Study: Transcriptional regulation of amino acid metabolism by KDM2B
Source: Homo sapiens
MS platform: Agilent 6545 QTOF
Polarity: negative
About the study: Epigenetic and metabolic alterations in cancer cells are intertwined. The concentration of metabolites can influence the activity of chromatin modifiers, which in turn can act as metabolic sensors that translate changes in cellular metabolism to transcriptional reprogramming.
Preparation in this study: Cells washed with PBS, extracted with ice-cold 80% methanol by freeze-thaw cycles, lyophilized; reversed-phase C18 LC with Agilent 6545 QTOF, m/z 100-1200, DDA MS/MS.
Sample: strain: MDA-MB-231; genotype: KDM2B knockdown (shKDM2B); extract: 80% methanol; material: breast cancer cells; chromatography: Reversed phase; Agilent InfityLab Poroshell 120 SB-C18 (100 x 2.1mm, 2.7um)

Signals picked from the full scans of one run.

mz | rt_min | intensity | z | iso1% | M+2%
437.0230 | 12.59 | 3.0e5 | - | - | -
379.0010 | 12.59 | 1.9e5 | 1 | 14 | -
332.9983 | 12.59 | 1.2e5 | - | - | -
331.0467 | 12.59 | 7.1e4 | - | - | -
186.9980 | 12.59 | 5.8e4 | - | - | -
521.0439 | 12.59 | 4.5e4 | - | - | -
553.0138 | 12.59 | 4.1e4 | - | - | -
346.9951 | 12.60 | 1.6e5 | - | - | -
320.9984 | 12.60 | 1.4e5 | 1 | 14 | -
417.2140 | 12.60 | 1.2e5 | 1 | 30 | -
289.0083 | 12.60 | 8.4e4 | - | - | -
459.0275 | 12.60 | 8.1e4 | 1 | 20 | -
229.1440 | 12.60 | 4.5e4 | - | - | -
338.9886 | 12.62 | 1.8e5 | - | - | -
188.9323 | 12.62 | 4.3e4 | - | - | -
601.0145 | 12.62 | 3.9e4 | - | - | -
493.0130 | 12.63 | 7.9e4 | - | - | -
161.0445 | 12.63 | 6.0e4 | - | - | -
206.0167 | 12.63 | 5.8e4 | - | - | -
347.2435 | 12.64 | 5.4e4 | 1 | 26 | -
229.0086 | 12.64 | 4.8e4 | - | - | -
286.2021 | 12.64 | 4.0e4 | - | - | -
321.0570 | 12.65 | 1.4e5 | - | - | -
288.9917 | 12.65 | 1.1e5 | - | - | -
464.1867 | 12.65 | 7.2e4 | - | - | -
310.9952 | 12.65 | 5.8e4 | - | - | -
565.0332 | 12.65 | 4.1e4 | - | - | -
389.0054 | 12.66 | 1.4e5 | - | - | -
495.0283 | 12.66 | 1.1e5 | - | - | -
425.0253 | 12.66 | 8.7e4 | - | - | -
509.0441 | 12.66 | 5.9e4 | 1 | 32 | -
201.1126 | 12.66 | 5.4e4 | - | - | -
587.0363 | 12.66 | 4.2e4 | - | - | -
312.9910 | 12.67 | 8.8e4 | - | - | -
565.0139 | 12.67 | 3.8e4 | - | - | -
374.9900 | 12.68 | 1.7e5 | - | - | -
376.9855 | 12.68 | 1.6e5 | 1 | 12 | -
871.4960 | 12.68 | 8.7e4 | 1 | 48 | 43
259.1550 | 12.68 | 6.4e4 | - | - | -
470.0325 | 12.69 | 4.3e4 | - | - | -
